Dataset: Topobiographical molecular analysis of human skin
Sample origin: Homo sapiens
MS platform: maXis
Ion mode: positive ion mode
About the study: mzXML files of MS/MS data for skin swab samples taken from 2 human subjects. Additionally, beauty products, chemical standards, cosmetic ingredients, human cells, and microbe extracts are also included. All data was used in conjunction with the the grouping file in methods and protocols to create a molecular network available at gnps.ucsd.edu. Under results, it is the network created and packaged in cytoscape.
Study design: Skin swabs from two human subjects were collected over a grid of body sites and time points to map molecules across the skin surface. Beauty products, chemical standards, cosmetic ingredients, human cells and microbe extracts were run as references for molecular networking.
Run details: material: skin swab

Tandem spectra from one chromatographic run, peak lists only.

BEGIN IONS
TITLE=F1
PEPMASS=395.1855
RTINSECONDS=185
123.0044 615
124.0341 538
131.0569 589
143.0786 640
151.0927 564
158.0179 564
172.0260 640
178.0997 692
180.0818 564
187.0609 538
195.1204 666
230.1055 564
231.0747 538
233.1184 615
233.1768 640
273.1714 615
299.1158 999
319.0860 538
329.0800 538
340.1451 666
352.8159 718
393.1859 769
END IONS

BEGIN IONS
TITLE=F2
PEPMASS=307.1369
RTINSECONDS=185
95.0475 368
111.0438 368
124.0784 368
163.0355 403
167.0994 350
179.1040 420
181.0409 456
189.1004 350
193.1242 473
195.0658 368
195.1686 420
217.0007 386
219.0850 420
221.1557 368
222.1858 456
241.0599 473
245.0615 350
277.9713 666
283.8225 386
289.1372 911
305.0892 420
305.1353 999
END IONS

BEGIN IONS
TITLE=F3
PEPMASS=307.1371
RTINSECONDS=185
94.0712 302
119.0870 302
133.0835 329
135.0378 302
145.1024 289
152.0350 315
176.0467 315
183.0990 302
193.1159 276
194.0896 302
196.0668 302
209.1536 276
241.0723 276
243.1263 289
247.0824 289
254.0531 276
263.9717 302
268.0900 302
285.0497 315
289.1393 302
291.0763 329
305.1335 999
END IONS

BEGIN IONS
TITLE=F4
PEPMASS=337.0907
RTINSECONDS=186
127.0749 404
135.0808 531
140.0414 531
156.0050 468
159.9683 468
179.1067 425
199.0652 446
199.1326 553
242.0271 489
248.0678 531
258.0968 574
260.1033 425
267.1761 425
268.0933 616
281.0826 425
292.2103 425
294.9594 553
295.1814 489
297.0905 468
313.0877 404
321.1171 425
335.1767 999
END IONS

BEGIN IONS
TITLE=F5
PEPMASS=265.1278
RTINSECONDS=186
105.0303 384
105.0696 200
109.0983 492
129.0526 207
153.0606 200
155.1079 999
161.0943 277
178.0917 238
182.1260 200
201.0731 284
207.1411 323
209.1154 423
218.0651 246
223.0875 207
227.0565 215
229.1428 369
231.1366 423
246.1379 315
249.1099 315
249.1453 553
252.1269 207
263.1224 545
END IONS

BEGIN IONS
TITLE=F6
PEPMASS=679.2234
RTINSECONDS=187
143.0691 54
151.0438 42
165.0906 42
249.9942 52
336.1565 42
337.1017 768
337.1560 75
338.1072 156
339.1070 50
353.1845 52
363.1452 42
365.1331 999
366.1372 399
367.1353 50
458.1050 50
532.5671 43
588.9659 45
END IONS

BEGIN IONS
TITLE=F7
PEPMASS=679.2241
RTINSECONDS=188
103.0185 44
105.0324 69
137.0599 51
167.0660 53
337.1020 667
338.1067 145
340.1139 41
365.1330 999
366.1354 290
367.1417 67
629.3531 86
END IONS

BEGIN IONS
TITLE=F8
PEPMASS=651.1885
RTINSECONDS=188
98.9735 47
105.0329 54
198.1015 49
283.0560 41
305.1391 67
307.1484 123
310.1256 46
337.1025 999
337.1608 44
338.1049 245
339.1036 59
344.1315 41
365.1330 83
365.1951 47
369.7369 41
521.3038 42
580.1597 44
625.3851 44
END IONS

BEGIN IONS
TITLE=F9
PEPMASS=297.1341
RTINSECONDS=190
91.0567 88
105.0334 85
105.0690 252
107.0471 691
108.0515 114
133.0624 999
134.0643 155
135.0761 237
147.1138 103
149.0663 88
149.0881 85
159.1119 114
175.1115 94
177.0882 504
178.0906 155
191.1028 205
199.1410 103
257.2482 176
282.1732 111
295.0857 82
295.1563 94
295.1870 85
END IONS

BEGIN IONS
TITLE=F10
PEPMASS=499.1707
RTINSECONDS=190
108.0560 211
109.0562 219
135.0817 172
167.0763 179
181.0516 195
191.1070 234
199.1185 195
267.0833 179
283.1563 195
297.1487 187
305.1738 179
331.1085 179
337.0998 999
338.1100 265
375.2085 242
415.1563 187
415.6598 179
422.6813 187
424.2565 195
496.1760 367
496.6858 336
497.1962 328
END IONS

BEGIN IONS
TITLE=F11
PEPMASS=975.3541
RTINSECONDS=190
107.0455 78
109.0292 92
129.0706 85
177.0928 78
227.0726 85
247.1261 89
274.0869 89
285.0934 89
315.1533 152
343.0967 103
356.0521 85
494.2371 99
496.2462 81
497.1695 131
499.1898 999
500.1948 354
501.2011 184
512.1429 92
601.8166 85
620.2060 85
734.3106 92
802.7540 89
END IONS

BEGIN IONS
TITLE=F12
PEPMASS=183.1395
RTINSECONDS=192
137.0956 42
153.0535 84
154.0601 50
156.1362 999
157.1386 113
181.0474 199
END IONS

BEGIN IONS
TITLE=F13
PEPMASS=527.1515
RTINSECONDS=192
125.0579 56
140.0462 46
153.0527 140
154.0603 41
181.0478 999
182.0505 129
185.0787 203
199.0572 102
325.0892 79
343.1001 234
END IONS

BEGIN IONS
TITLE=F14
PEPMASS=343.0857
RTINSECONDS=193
91.0529 47
92.9676 48
95.0882 42
99.0408 66
105.0315 510
106.0335 68
130.0392 48
133.0631 58
137.0594 60
140.0414 60
163.0739 999
164.0772 166
181.0480 298
182.0502 61
188.0766 42
199.0573 65
201.1549 42
293.2104 47
325.0870 135
327.0010 42
327.1503 68
END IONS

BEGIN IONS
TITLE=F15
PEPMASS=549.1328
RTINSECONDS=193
233.0748 64
337.1028 999
337.1597 40
338.1047 167
445.1522 42
END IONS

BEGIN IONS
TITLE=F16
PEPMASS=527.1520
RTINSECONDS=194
110.0363 43
125.0596 71
139.0339 53
140.0446 86
153.0524 102
171.0625 91
181.0477 999
185.0781 179
199.0591 120
233.0813 52
325.0868 100
343.1004 246
353.1485 43
525.3057 44
END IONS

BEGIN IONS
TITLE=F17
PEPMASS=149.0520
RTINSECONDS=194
105.0319 999
106.0349 79
END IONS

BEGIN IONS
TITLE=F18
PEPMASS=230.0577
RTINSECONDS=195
105.0321 269
106.0327 176
127.0794 64
141.9583 64
144.0410 64
148.8382 64
149.0577 999
150.0594 213
160.9861 64
184.1870 53
188.0506 61
196.0639 69
199.0596 59
203.1817 53
204.0498 56
207.1228 53
209.0604 200
210.1496 67
211.0934 653
212.1004 130
220.0926 75
221.1528 67
END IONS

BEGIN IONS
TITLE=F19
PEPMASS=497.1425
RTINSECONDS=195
125.0558 41
151.0370 999
152.0406 98
153.0513 58
169.0477 244
185.0785 266
295.0780 185
313.0884 287
337.1009 68
END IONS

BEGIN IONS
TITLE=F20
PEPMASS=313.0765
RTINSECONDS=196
105.0322 252
106.0337 41
108.0185 41
125.0955 47
137.0623 43
149.0574 999
150.0612 75
151.0368 100
151.1106 49
152.0399 141
153.1296 47
173.1308 43
177.0894 160
215.0924 45
226.0940 49
234.0094 43
237.1096 51
261.2204 43
277.1731 43
279.1408 70
295.0758 77
311.1779 64
END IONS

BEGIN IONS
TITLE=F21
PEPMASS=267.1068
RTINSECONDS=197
116.0646 460
121.0280 420
127.0032 420
128.0599 460
129.0639 460
136.1166 420
147.1235 539
155.1420 519
165.0881 480
166.0577 460
179.0854 500
185.1326 460
191.1016 460
197.0089 420
215.0516 460
224.1402 559
225.0638 500
229.0603 440
231.1352 659
243.0409 639
263.0605 899
265.1418 999
END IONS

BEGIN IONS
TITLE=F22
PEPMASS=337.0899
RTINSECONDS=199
97.0623 143
122.0340 177
123.0781 163
171.0287 136
190.1408 149
199.0905 143
209.1242 149
217.0798 156
219.1322 149
221.0785 143
231.1352 149
235.0995 197
243.0520 190
252.1111 184
254.0943 149
259.7123 156
275.0786 156
293.1798 136
321.1243 143
329.9774 149
335.1231 218
335.1788 999
END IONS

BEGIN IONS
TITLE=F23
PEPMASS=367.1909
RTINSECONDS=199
251.1202 59
365.1343 999
END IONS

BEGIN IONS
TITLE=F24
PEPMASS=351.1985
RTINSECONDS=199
99.0388 741
123.0838 773
128.1485 806
137.0553 677
175.0352 806
175.0694 709
180.8858 773
191.1015 645
192.0730 838
195.1020 838
231.0959 934
246.0741 838
271.0769 741
303.1317 677
307.2579 773
315.1703 967
322.1048 709
333.1378 709
333.1996 773
335.2021 838
349.1525 999
349.1929 709
END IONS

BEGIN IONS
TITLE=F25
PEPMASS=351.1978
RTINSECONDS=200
133.1019 221
151.1001 523
159.1120 221
171.1042 232
195.0965 244
225.1057 256
235.0963 337
237.0516 232
253.1003 221
254.1071 325
291.1341 325
293.1356 569
307.1778 360
311.1841 232
333.1973 290
349.0953 256
349.1581 383
349.1932 999
END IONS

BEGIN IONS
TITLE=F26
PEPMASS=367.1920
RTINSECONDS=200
251.1214 64
309.1659 93
365.1340 999
365.1924 57
END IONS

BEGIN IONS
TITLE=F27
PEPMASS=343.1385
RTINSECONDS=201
105.0322 336
106.0353 77
163.0733 999
164.0779 161
291.1017 49
306.1750 40
341.1888 64
END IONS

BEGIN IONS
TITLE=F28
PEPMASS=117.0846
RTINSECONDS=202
87.0495 912
89.0585 825
115.0537 999
END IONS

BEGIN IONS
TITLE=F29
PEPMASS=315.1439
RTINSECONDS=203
105.0319 350
149.0578 999
150.0610 174
177.0896 223
199.0661 67
211.0727 128
225.0889 85
237.0921 98
249.1408 53
279.1368 449
280.1377 102
297.1460 59
313.1587 85
END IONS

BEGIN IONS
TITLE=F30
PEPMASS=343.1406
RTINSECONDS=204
105.0319 394
106.0323 67
163.0733 999
164.0788 103
211.0354 43
305.2140 41
END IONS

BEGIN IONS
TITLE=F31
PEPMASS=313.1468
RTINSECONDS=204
105.0312 113
149.0580 999
150.0626 55
177.0884 82
END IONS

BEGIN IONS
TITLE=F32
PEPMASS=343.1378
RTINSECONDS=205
105.0313 562
109.1019 44
147.0766 59
163.0732 999
164.0767 152
285.0684 47
307.1823 47
311.1769 59
323.1821 48
END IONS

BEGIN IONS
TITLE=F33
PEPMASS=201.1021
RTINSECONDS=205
97.9379 77
101.0578 545
109.0998 77
111.0420 999
112.0459 286
119.0805 74
129.0526 756
130.0528 77
137.0972 77
138.0978 74
138.9635 81
155.1396 74
157.0647 77
160.0815 91
160.9807 84
161.0034 74
165.0702 84
169.0687 84
183.1044 101
188.0384 87
192.0923 84
197.0396 81
END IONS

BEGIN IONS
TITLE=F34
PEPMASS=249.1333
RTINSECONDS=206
105.0716 838
124.0828 612
153.0591 612
165.0906 612
167.0583 677
181.0516 645
186.0291 806
190.0531 774
190.0722 645
207.1171 645
215.0137 645
221.0700 612
229.0993 935
229.1896 902
232.1185 612
234.8008 838
238.2253 709
247.1230 999
END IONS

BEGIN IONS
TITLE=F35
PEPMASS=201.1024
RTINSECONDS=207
101.0576 643
109.1012 81
111.0426 999
112.0454 54
121.1010 56
123.0750 43
128.0517 43
129.0535 843
129.0864 44
130.0560 116
136.0400 43
137.0941 81
139.1088 137
141.0855 70
142.9977 46
147.0635 81
148.0654 46
155.1069 106
156.1039 62
156.1366 46
183.1002 157
199.0427 66
END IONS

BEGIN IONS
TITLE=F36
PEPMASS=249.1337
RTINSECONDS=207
116.0753 549
125.0959 425
127.0054 549
127.0704 949
137.1018 474
142.0578 524
160.0286 799
160.9832 549
180.0871 549
192.0453 599
193.1213 474
200.0678 699
204.0611 599
207.1199 674
211.0469 524
216.0965 724
219.0349 474
219.0850 549
228.0412 474
229.0511 500
232.1427 474
247.1279 999
END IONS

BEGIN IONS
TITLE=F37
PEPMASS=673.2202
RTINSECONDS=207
105.0319 250
105.0649 142
137.0571 235
151.0371 745
152.0411 212
153.0506 134
161.0614 157
163.0730 198
169.0470 209
175.0825 112
181.0473 999
182.0491 306
199.0561 324
313.0900 716
314.0945 212
325.0903 130
327.1600 123
328.1653 119
331.1519 127
343.0991 418
344.0974 153
421.1606 127
END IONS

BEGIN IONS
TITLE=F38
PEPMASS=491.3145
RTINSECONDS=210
133.1010 201
157.0991 242
173.1284 166
177.1250 169
201.1239 164
203.1413 166
213.1572 196
243.1750 216
367.2594 169
379.2615 460
407.2908 242
408.2987 204
419.2935 448
425.3026 999
426.3071 360
437.3015 926
438.3043 325
443.3109 408
455.3115 719
456.3134 257
473.3218 599
474.3249 171
END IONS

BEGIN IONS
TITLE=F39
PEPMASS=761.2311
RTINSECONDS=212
145.0606 123
167.0654 151
171.0651 87
181.0473 999
182.0500 316
187.0733 120
199.0574 115
209.0875 101
217.0876 112
265.1025 325
321.1207 123
325.0847 151
343.1006 397
344.1006 151
353.0905 104
359.0989 109
383.1435 123
401.1571 207
419.2345 126
480.2777 101
725.2447 98
755.4178 126
END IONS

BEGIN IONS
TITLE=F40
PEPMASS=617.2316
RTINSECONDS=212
137.0716 280
156.0770 210
183.9938 228
218.1003 236
231.0656 315
267.8362 272
284.1661 228
284.9457 210
297.1316 210
321.1029 298
326.0741 245
326.1854 210
343.1217 210
355.1089 210
359.2119 228
365.1381 500
400.7379 254
404.1680 236
455.1523 236
614.2480 999
614.3652 219
614.7398 324
END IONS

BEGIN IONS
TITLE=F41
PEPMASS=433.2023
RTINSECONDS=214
107.0476 226
108.0515 83
117.0670 102
131.0482 217
133.0512 133
147.0776 156
153.0614 89
173.0926 230
185.0585 98
187.1091 341
197.0933 85
213.1270 130
305.1523 156
307.1662 999
308.1699 276
309.1717 82
349.1770 449
350.1814 148
361.1763 500
362.1775 111
379.1897 165
415.1533 95
END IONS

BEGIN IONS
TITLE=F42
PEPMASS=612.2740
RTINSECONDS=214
93.9979 85
107.0475 285
115.0399 197
133.0459 164
147.0742 112
150.0742 170
241.0681 152
281.1592 94
283.1638 999
284.1666 128
285.1689 112
295.0972 128
301.1825 121
307.1663 735
349.1757 137
373.1758 125
379.1853 237
415.2221 109
433.2307 112
462.7635 100
480.2536 115
609.2205 94
END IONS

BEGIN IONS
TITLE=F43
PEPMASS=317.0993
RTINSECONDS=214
105.0315 190
106.0350 77
107.0471 44
108.0519 44
115.0196 46
124.0363 46
147.0752 52
149.0573 999
150.0601 170
151.0731 44
157.0621 48
170.0680 48
177.0002 44
177.0888 155
229.1234 46
239.1068 48
258.0616 52
260.0988 55
299.1458 63
307.1444 48
315.1631 55
315.2101 54
END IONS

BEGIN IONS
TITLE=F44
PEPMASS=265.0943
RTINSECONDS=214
115.0532 235
117.0695 120
127.0533 75
128.0613 171
131.0492 79
145.0616 101
155.0589 101
156.0551 107
173.0579 449
174.0630 74
187.0736 75
188.0758 68
190.0594 407
203.0674 195
205.0843 999
206.0864 121
217.0842 193
223.0961 116
224.0925 70
235.0951 86
247.0947 103
263.1280 77
END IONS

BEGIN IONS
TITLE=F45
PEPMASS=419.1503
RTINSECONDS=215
115.0526 160
117.0675 125
145.0627 278
156.0553 89
167.0684 393
173.0579 208
190.0593 246
203.0671 80
205.0839 999
206.0875 124
217.0835 532
218.0897 147
219.0958 83
235.0935 296
247.0948 118
265.1044 210
330.1078 218
331.1136 102
351.1204 80
383.1454 236
384.1545 124
401.1538 190
END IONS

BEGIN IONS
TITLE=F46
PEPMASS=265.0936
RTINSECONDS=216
102.0450 148
115.0518 148
117.0698 84
128.0601 93
141.0880 84
145.0598 164
147.0421 100
152.0792 84
173.0581 506
183.0986 97
190.0614 441
203.0685 261
205.0834 999
206.0825 126
217.0840 528
218.1091 97
220.0278 93
221.0770 158
223.0922 93
245.0459 90
249.1494 110
263.1208 303
END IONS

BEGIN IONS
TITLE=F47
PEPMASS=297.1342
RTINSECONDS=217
103.0540 91
104.0531 60
105.0315 126
105.0682 133
107.0484 485
108.0502 61
133.0634 999
134.0645 112
135.0788 49
177.0880 327
178.0905 65
191.1031 197
214.1021 47
215.1536 49
239.2337 61
257.2473 63
258.2585 74
266.1306 53
277.1738 65
281.1492 65
295.1539 58
295.1849 72
END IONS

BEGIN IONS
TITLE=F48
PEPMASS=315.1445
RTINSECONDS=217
103.0526 54
105.0306 273
105.0694 114
107.0473 999
108.0497 84
121.0622 50
133.0630 860
134.0655 104
149.0574 475
150.0605 57
177.0890 84
191.1050 182
313.1624 52
END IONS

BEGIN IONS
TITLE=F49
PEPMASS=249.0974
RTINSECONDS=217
107.0453 593
108.9939 624
111.0731 624
119.0848 999
151.1122 624
152.0546 593
157.1020 624
161.0942 687
179.0986 593
191.0740 656
195.0463 593
205.0137 749
209.9940 718
234.1067 812
236.1157 780
237.2014 593
242.0332 593
END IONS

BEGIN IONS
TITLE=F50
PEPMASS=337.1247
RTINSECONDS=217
92.0574 237
119.0848 166
125.1325 263
127.0390 193
130.0777 193
177.0519 193
178.0466 175
179.0614 245
183.1039 280
185.1136 202
195.0676 202
221.0138 193
225.0100 175
253.0716 219
256.1138 237
261.1528 219
265.1358 298
275.2532 219
285.1134 193
291.1339 175
318.1313 184
335.1801 999
END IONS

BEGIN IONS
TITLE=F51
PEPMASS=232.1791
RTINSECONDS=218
94.0384 68
95.0843 74
103.0738 71
105.0320 212
106.0839 999
107.0862 68
127.1034 65
138.9986 71
139.0737 79
153.1244 68
171.1357 872
172.1381 82
173.1386 93
179.0029 71
197.0953 74
214.1767 204
215.0183 79
215.0689 108
216.1842 79
218.0680 68
223.0609 68
225.0548 76
END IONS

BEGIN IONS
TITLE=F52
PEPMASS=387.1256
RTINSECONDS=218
167.0679 175
188.0520 155
190.0743 165
195.0657 256
205.0618 219
206.0686 182
217.0567 242
219.0800 239
221.0584 205
250.0581 165
259.0680 192
277.0825 215
293.0785 161
305.0744 229
319.0928 249
320.0989 296
337.1037 629
338.1071 155
339.1179 279
351.1205 390
357.1291 172
369.1288 999
END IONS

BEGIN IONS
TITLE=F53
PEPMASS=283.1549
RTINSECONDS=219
95.0844 66
107.0485 999
108.0501 92
115.0558 48
119.0327 56
121.0629 52
125.0948 48
133.0616 88
169.0816 48
171.1171 50
173.0915 48
175.1115 64
177.0876 48
179.0029 56
189.1251 160
190.1315 98
223.0907 60
229.1897 52
267.0623 54
269.1588 52
281.1254 50
281.1703 80
END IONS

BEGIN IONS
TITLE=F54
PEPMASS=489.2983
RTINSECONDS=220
105.0688 97
109.0998 88
135.0799 138
145.0961 111
159.1171 148
160.1192 97
183.1126 142
189.1264 107
201.1275 94
227.1428 88
237.1507 146
249.1540 107
395.2575 195
407.2955 119
423.2866 321
435.2846 220
441.2965 999
442.3021 123
453.2964 654
454.3036 142
471.3083 440
472.3097 208
END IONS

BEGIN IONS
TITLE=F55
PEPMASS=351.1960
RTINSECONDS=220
145.0943 176
151.0951 194
159.1120 176
163.1143 176
183.1174 185
190.1189 203
192.1419 194
196.8945 194
202.1091 213
206.0827 203
249.1494 250
255.0555 222
270.1448 185
275.1610 203
285.1740 185
305.0975 185
307.1933 231
309.1163 222
335.0420 185
337.1597 185
349.1543 573
349.1944 999
END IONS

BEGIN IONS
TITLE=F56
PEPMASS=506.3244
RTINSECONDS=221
105.0686 150
117.0692 103
120.0849 95
127.0794 95
135.0795 115
142.0839 107
161.0564 95
173.1256 122
183.1120 95
201.1278 158
265.1974 99
285.0666 103
358.1501 111
360.1886 111
404.0002 115
441.2982 284
453.2897 261
454.2997 138
471.1930 99
471.3084 284
489.3206 999
490.3182 296
END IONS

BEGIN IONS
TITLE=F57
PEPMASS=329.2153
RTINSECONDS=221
91.0530 89
105.0335 289
106.0869 108
125.0903 89
141.9631 79
149.0573 999
152.0620 79
162.0951 95
170.1147 82
183.0636 82
189.1268 92
246.1458 85
275.0663 95
279.1918 184
285.2794 79
286.2761 125
289.1326 82
291.2010 99
293.2104 89
295.1822 161
315.9084 92
327.0773 122
END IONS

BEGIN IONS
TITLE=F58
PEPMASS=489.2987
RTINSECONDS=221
105.0681 313
121.0979 274
123.0816 274
131.0852 248
159.1119 274
187.1116 196
217.0798 202
217.1490 209
319.1902 287
350.2514 196
385.1087 209
395.2594 196
423.2845 281
424.2899 320
435.2874 222
441.2971 999
442.3035 274
443.2976 274
453.2964 907
454.2986 248
455.2997 209
471.3106 933
END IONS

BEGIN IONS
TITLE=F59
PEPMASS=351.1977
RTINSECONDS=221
105.0676 289
116.0518 289
117.0017 373
128.0630 313
147.0752 241
151.0926 265
152.0252 241
163.0736 265
171.1171 265
203.0841 241
206.0998 301
210.0776 241
211.1741 253
233.0979 349
263.0885 457
296.1044 241
297.1796 241
298.1881 241
299.2121 253
335.1803 313
349.1571 530
349.1945 999
END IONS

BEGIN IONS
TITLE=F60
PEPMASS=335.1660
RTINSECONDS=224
105.0302 620
106.0480 253
115.0708 291
125.0925 304
142.0744 240
149.0576 999
150.0596 759
153.8743 240
157.1245 253
167.0712 266
192.0867 329
205.9514 316
213.1084 266
259.1231 240
271.1980 253
273.1233 480
274.0474 316
278.1006 240
297.1385 253
297.2585 291
299.1822 379
319.1358 278
END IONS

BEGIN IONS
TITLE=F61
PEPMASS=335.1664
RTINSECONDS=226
97.0643 510
115.0537 510
119.0827 446
149.0598 999
150.0606 553
153.0910 446
167.0789 468
209.0847 446
211.1164 510
234.0612 574
237.0730 489
245.0678 489
274.0804 553
277.1831 468
297.0427 468
298.1676 531
304.1260 553
310.1678 489
312.0088 531
317.2067 510
333.1282 468
333.1709 446
END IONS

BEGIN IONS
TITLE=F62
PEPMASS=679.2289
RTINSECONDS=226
301.6935 49
317.1784 42
335.1788 75
337.1016 600
337.1476 50
338.1047 61
365.1331 999
365.1870 57
366.1377 200
419.2400 49
END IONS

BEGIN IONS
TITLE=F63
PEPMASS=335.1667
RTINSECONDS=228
105.0338 400
106.0398 371
140.1142 228
143.0928 266
149.0569 999
149.0953 228
150.0620 875
199.1198 219
220.0247 219
236.1584 266
249.0331 219
276.0553 219
281.0725 257
285.1067 219
286.0912 314
286.1483 276
288.0820 285
296.0803 257
301.1048 228
317.1639 238
333.1320 266
333.1685 323
END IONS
